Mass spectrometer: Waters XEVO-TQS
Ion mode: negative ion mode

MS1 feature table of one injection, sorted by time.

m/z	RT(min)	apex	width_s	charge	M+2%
150.637	3.14	5.4e6	53	-	-
140.969	3.14	5.4e6	50	-	-
170.740	3.14	4.8e6	34	-	-
170.932	3.14	3.8e6	37	-	-
172.532	3.14	3.7e6	40	-	-
140.457	3.14	3.2e6	13	-	-
180.215	3.14	2.6e6	50	-	-
123.683	3.14	2.6e6	29	-	-
168.627	3.14	2.4e6	47	-	-
171.700	3.14	1.6e6	37	-	-
168.307	3.14	1.5e6	21	-	-
232.967	3.14	1.5e6	37	-	-
175.157	3.14	1.4e6	16	-	-
156.911	3.14	1.2e6	13	-	-
282.966	3.18	6.5e6	53	-	-
141.097	3.18	5.1e6	58	-	-
151.149	3.18	4.5e6	53	-	-
200.894	3.18	4.2e6	34	-	-
146.987	3.18	3.1e6	42	-	-
172.276	3.18	2.9e6	42	-	-
123.747	3.18	2.7e6	37	-	-
168.563	3.18	2.4e6	58	-	-
171.764	3.18	2.4e6	26	-	-
478.915	3.18	2.2e6	92	-	-
498.759	3.18	2.1e6	71	-	-
171.636	3.18	2.1e6	40	-	-
120.546	3.18	1.5e6	18	-	-
498.375	3.18	1.4e6	47	-	-
135.847	3.18	1.2e6	24	-	-
178.486	3.23	5.2e6	53	-	-
150.957	3.23	4.6e6	55	-	-
125.604	3.23	1.9e6	26	-	-
253.326	3.23	1.8e6	47	-	-
179.575	3.23	1.7e6	26	-	-
172.020	3.23	1.6e6	29	-	-
217.155	3.27	1.1e7	50	-	-
201.150	3.27	3.9e6	29	-	-
217.411	3.27	2.9e6	50	-	-
147.115	3.27	2.4e6	42	-	-
125.988	3.27	1.8e6	58	-	-
171.508	3.27	1.6e6	16	-	-
217.283	3.31	7.9e6	42	-	-
179.703	3.31	3.0e6	55	-	-
200.573	3.31	2.6e6	42	-	-
89.046	3.31	2.3e6	24	-	-
126.052	3.31	2.3e6	37	-	-
88.854	3.31	1.7e6	16	-	-
156.975	3.31	1.6e6	32	-	-
201.982	3.31	1.3e6	16	-	-
124.195	3.31	1.3e6	16	-	-
216.386	3.36	4.7e6	50	-	-
141.289	3.36	4.0e6	29	-	-
61.515	3.36	3.8e6	71	-	-
201.214	3.36	3.7e6	29	-	-
200.637	3.36	3.2e6	45	-	-
61.451	3.36	2.7e6	79	-	-
124.003	3.36	2.5e6	92	-	-
124.067	3.36	2.4e6	84	-	-
125.732	3.36	2.4e6	37	-	-
217.475	3.36	2.1e6	34	-	-
172.084	3.36	1.9e6	26	-	-
88.790	3.36	1.9e6	16	-	-
216.322	3.36	1.8e6	21	-	-
479.619	3.36	1.7e6	26	-	-
498.503	3.36	1.6e6	71	-	-
200.445	3.36	1.5e6	29	-	-
216.771	3.40	1.3e7	50	-	-
141.161	3.40	4.4e6	58	-	-
151.213	3.40	3.7e6	84	-	-
125.796	3.40	2.3e6	63	-	-
124.131	3.40	2.2e6	32	-	-
298.650	3.40	2.1e6	13	-	-
171.956	3.40	2.0e6	34	-	-
126.116	3.40	1.9e6	32	-	-
136.744	3.40	1.5e6	24	-	-
89.110	3.40	1.5e6	26	-	-
133.094	3.40	1.3e6	18	-	-
216.578	3.44	1.2e7	37	-	-
216.642	3.44	1.1e7	34	-	-
216.514	3.44	9.8e6	26	-	-
217.347	3.44	6.7e6	37	-	-
216.450	3.44	6.6e6	34	-	-
200.765	3.44	5.0e6	45	-	-
140.521	3.44	3.9e6	55	-	-
146.859	3.44	2.9e6	32	-	-
147.179	3.44	2.1e6	18	-	-
232.903	3.44	1.8e6	24	-	-
479.683	3.44	1.7e6	21	-	-
132.902	3.44	1.5e6	18	-	-
134.439	3.44	1.1e6	24	-	-
173.172	3.49	1.9e6	29	-	-
283.798	3.49	1.7e6	34	-	-
133.030	3.49	1.2e6	18	-	-
128.101	3.53	5.9e6	8	-	-
218.179	3.53	5.8e6	8	-	-
217.795	3.53	5.2e6	8	-	-
218.051	3.53	4.8e6	8	-	-
217.987	3.53	4.6e6	8	-	-
217.923	3.53	4.4e6	8	-	-
218.115	3.53	3.6e6	11	-	-
128.037	3.53	3.2e6	11	-	-
198.973	3.53	2.6e6	16	-	-
217.603	3.53	2.5e6	8	-	-
217.731	3.53	2.2e6	13	-	-
255.758	3.53	2.2e6	16	-	-
137.064	3.53	2.0e6	32	-	-
498.951	3.53	1.9e6	37	-	-
60.043	3.53	1.6e6	18	-	-
241.162	3.53	1.4e6	32	-	-
165.938	3.58	1.0e7	11	-	-
166.002	3.58	7.9e6	13	-	-
165.490	3.58	7.4e6	11	-	-
165.810	3.58	7.3e6	13	-	-
166.130	3.58	7.2e6	11	-	-
166.194	3.58	6.9e6	8	-	-
165.682	3.58	6.9e6	11	-	-
165.618	3.58	6.4e6	24	-	-
165.554	3.58	5.8e6	11	-	-
120.418	3.58	4.8e6	8	-	-
121.954	3.58	3.5e6	8	-	-
121.890	3.58	3.3e6	11	-	-
451.070	3.58	2.5e6	37	-	-
264.785	3.58	1.8e6	21	-	-
269.330	3.58	1.7e6	21	-	-
240.970	3.58	1.6e6	24	-	-
283.990	3.58	1.5e6	18	-	-
252.941	3.58	1.5e6	21	-	-
253.069	3.58	1.4e6	29	-	-
76.881	3.58	1.4e6	11	-	-
136.872	3.58	1.1e6	24	-	-
121.378	3.62	1.1e7	11	-	-
165.874	3.62	1.0e7	13	-	-
254.926	3.62	7.6e6	92	-	-
166.066	3.62	7.4e6	16	-	-
165.746	3.62	6.9e6	11	-	-
450.045	3.62	6.1e6	50	-	-
478.275	3.62	5.5e6	37	-	-
151.277	3.62	4.2e6	16	-	-
166.322	3.62	3.9e6	13	-	-
116.961	3.62	2.8e6	47	-	-
116.512	3.62	2.4e6	71	-	-
451.646	3.62	1.9e6	29	-	-
135.079	3.62	1.6e6	18	-	-
134.695	3.62	1.3e6	21	-	-
240.778	3.62	1.2e6	24	-	-
478.403	3.66	6.6e6	45	-	-
478.147	3.66	6.2e6	37	-	-
283.222	3.66	5.3e6	132	-	-
478.083	3.66	5.2e6	34	-	-
477.891	3.66	4.9e6	40	-	-
477.699	3.66	3.3e6	90	-	-
116.897	3.66	3.2e6	29	-	-
95.064	3.66	3.1e6	18	-	-
477.635	3.66	2.9e6	24	-	-
116.769	3.66	2.9e6	71	-	-
479.171	3.66	2.8e6	16	-	-
479.491	3.66	2.3e6	16	-	-
94.808	3.66	2.3e6	40	-	-
478.851	3.66	2.2e6	76	-	-
451.006	3.66	2.2e6	26	-	-
119.073	3.66	2.1e6	29	-	-
94.936	3.66	2.0e6	69	-	-
94.744	3.66	1.6e6	32	-	-
135.719	3.66	1.5e6	37	-	-
116.384	3.66	1.4e6	45	-	-
252.813	3.66	8.7e5	21	-	-
449.981	3.71	8.1e6	34	-	-
450.173	3.71	7.1e6	40	-	-
283.286	3.71	5.9e6	124	-	-
477.955	3.71	5.7e6	34	-	-
254.670	3.71	5.4e6	87	-	-
478.019	3.71	5.3e6	34	-	-
449.789	3.71	4.3e6	29	-	-
477.763	3.71	3.8e6	34	-	-
479.043	3.71	2.9e6	40	-	-
119.201	3.71	2.2e6	29	-	-
94.488	3.71	1.9e6	24	-	-
576.276	3.71	1.8e6	24	-	-
94.552	3.71	1.8e6	34	-	-
94.616	3.71	1.8e6	34	-	-
498.631	3.71	1.8e6	69	-	-
116.448	3.71	1.8e6	71	-	-
95.128	3.71	1.7e6	32	-	-
256.334	3.71	1.7e6	24	-	-
95.000	3.71	1.6e6	45	-	-
576.148	3.71	1.5e6	13	-	-
159.024	3.71	1.3e6	29	-	-
95.256	3.71	1.3e6	24	-	-
283.734	3.71	1.3e6	24	-	-
576.404	3.71	1.3e6	24	-	-
59.914	3.71	8.7e5	21	-	-
255.118	3.75	8.0e6	95	-	-
283.350	3.75	5.8e6	24	-	-
282.838	3.75	5.3e6	97	-	-
449.853	3.75	5.1e6	79	-	-
478.339	3.75	4.6e6	79	-	-
114.848	3.75	4.5e6	76	-	-
451.134	3.75	3.4e6	29	-	-
449.661	3.75	3.2e6	42	-	-
117.089	3.75	3.0e6	21	-	-
